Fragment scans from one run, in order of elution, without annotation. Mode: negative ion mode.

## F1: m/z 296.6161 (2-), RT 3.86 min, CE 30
M/Z;rel_int
96.960;47
98.956;9
296.616;999
493.246;8
495.247;12
496.272;30
497.275;10

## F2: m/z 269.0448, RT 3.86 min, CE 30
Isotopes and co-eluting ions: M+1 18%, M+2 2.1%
M/Z;rel_int
268.967;6
269.044;999
269.121;6

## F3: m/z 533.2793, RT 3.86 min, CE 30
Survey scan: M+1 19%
M/Z;rel_int
532.280;423
533.066;6
533.281;999
533.452;6
533.492;7

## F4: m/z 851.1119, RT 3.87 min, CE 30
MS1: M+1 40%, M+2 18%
M/Z;rel_int
253.050;968
333.006;999

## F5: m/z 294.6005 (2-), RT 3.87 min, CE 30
M/Z;rel_int
96.960;999
98.956;36
492.241;876
493.244;283
494.244;89

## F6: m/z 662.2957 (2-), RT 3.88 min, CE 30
M/Z;rel_int
142.182;43
179.056;55
221.066;76
263.076;48
552.267;671
552.768;348
609.284;65
618.289;97
618.790;50
973.501;263
974.499;128
1087.537;57
1219.573;859
1220.574;470
1221.552;46
1279.594;999
1280.597;618
1281.589;66

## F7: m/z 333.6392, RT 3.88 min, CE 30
M/Z;rel_int
253.050;999
254.053;195

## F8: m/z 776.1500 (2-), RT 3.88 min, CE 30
M/Z;rel_int
269.045;999
270.048;102
311.055;108

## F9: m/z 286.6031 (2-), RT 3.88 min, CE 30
M/Z;rel_int
79.957;32
80.965;999
286.603;63
492.241;974
493.245;313
494.250;34

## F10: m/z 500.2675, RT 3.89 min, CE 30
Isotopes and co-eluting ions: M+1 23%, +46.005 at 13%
M/Z;rel_int
353.153;56
500.267;999

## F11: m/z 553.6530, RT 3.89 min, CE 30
M/Z;rel_int
96.960;966
268.038;33
269.045;999
270.048;149
311.055;105
492.241;938
493.244;218
510.252;93

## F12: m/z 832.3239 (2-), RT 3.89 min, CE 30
M/Z;rel_int
269.045;978
270.048;99
311.055;108
473.108;212
474.111;40
1147.551;999
1148.554;501
1149.554;47

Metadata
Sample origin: Mus musculus
Mass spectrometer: Thermo Orbitrap Exploris 120
Study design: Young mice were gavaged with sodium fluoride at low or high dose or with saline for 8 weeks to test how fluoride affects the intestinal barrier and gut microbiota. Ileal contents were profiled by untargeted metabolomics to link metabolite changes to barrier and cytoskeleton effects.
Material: ileal contents
Treatment: sodium fluoride (gavage)
Dose: 12 mg/kg
Extract: 80% methanol-water
Time: 8 weeks
Strain: C57BL/6J
Data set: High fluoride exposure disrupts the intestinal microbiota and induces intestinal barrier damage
